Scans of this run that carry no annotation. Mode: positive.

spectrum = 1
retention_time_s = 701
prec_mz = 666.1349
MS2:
{186.125, 0.459},{233.176, 0.427},{311.295, 0.497},{389.249, 0.595},{409.266, 0.729},{417.239, 0.443},{438.287, 1.000},{447.299, 0.957},{475.275, 0.416},{496.323, 0.741},
{621.419, 0.654},{651.775, 0.427},{652.104, 0.454}
//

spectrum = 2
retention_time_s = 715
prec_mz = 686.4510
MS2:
{87.045, 0.046},{175.137, 0.038},{447.288, 0.034},{467.317, 0.036},{475.292, 0.064},{591.365, 0.044},{649.421, 0.034},{670.786, 0.060},{683.441, 0.077},{686.449, 1.000}
//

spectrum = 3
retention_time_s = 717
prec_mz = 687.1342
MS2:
{175.132, 0.031},{342.232, 0.041},{380.246, 0.034},{389.251, 0.050},{409.267, 0.033},{409.771, 0.036},{438.297, 0.040},{447.292, 0.046},{452.287, 0.039},{467.312, 0.053},
{496.323, 0.049},{525.355, 0.038},{554.876, 0.032},{665.650, 0.037},{679.477, 0.035},{685.436, 0.520},{687.136, 1.000}
//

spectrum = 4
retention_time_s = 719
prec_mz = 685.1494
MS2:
{351.223, 0.628},{389.250, 0.681},{438.795, 0.788},{467.300, 0.473},{496.333, 0.426},{554.367, 0.468},{670.778, 0.596},{679.461, 1.000},{683.438, 0.601}
//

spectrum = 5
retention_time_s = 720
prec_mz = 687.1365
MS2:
{157.106, 0.033},{186.123, 0.038},{342.230, 0.029},{351.222, 0.034},{380.242, 0.044},{409.280, 0.028},{438.291, 0.068},{467.313, 0.028},{467.806, 0.036},{496.328, 0.048},
{505.333, 0.043},{563.376, 0.043},{622.419, 0.033},{679.466, 0.034},{685.323, 0.042},{685.438, 0.421},{687.135, 1.000}
//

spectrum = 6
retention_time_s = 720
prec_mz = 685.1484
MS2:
{389.256, 0.923},{409.267, 0.587},{438.289, 0.871},{447.295, 0.684},{467.311, 1.000},{505.319, 0.491},{664.640, 0.665},{680.476, 0.555}
//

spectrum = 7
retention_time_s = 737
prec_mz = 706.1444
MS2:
{409.265, 0.070},{438.293, 0.063},{467.313, 0.064},{551.329, 0.084},{607.389, 0.082},{706.146, 1.000}
//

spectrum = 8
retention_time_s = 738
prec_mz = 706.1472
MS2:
{157.102, 0.065},{400.255, 0.067},{409.263, 0.111},{438.798, 0.060},{447.289, 0.076},{496.337, 0.068},{496.837, 0.069},{505.329, 0.106},{576.501, 0.061},{663.444, 0.074},
{679.454, 0.061},{706.145, 1.000}
//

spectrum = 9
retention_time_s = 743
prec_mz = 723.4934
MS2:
{95.086, 0.045},{148.997, 1.000},{167.010, 0.087},{443.250, 0.062},{461.271, 0.048},{467.253, 0.110},{468.269, 0.048},{575.506, 0.261},{576.512, 0.118},{577.516, 0.177},
{578.521, 0.065},{597.481, 0.532},{598.491, 0.225},{599.506, 0.112},{600.520, 0.041},{601.520, 0.042},{685.450, 0.093},{686.438, 0.045},{709.484, 0.061},{721.484, 0.047},
{723.493, 0.575}
//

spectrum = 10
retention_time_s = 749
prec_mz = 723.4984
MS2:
{148.997, 1.000},{167.007, 0.139},{239.239, 0.062},{443.253, 0.067},{461.264, 0.056},{467.253, 0.064},{468.257, 0.055},{575.499, 0.365},{576.513, 0.106},{577.516, 0.194},
{578.522, 0.100},{597.483, 0.565},{598.489, 0.375},{599.496, 0.233},{600.483, 0.067},{649.414, 0.055},{685.433, 0.135},{709.463, 0.057},{721.477, 0.072},{723.492, 0.966}
//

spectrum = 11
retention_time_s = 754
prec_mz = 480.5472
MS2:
{480.452, 0.044},{480.550, 1.000}
//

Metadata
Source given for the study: food metagenome
Mass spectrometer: maXis
Extract: ethanol
Treatment: raw
Material: polluted orange inner piece (proximal to pollution on outer skin)
Method: dilution 1x
Study: GFOP - Food - Plate16 fruit/veg
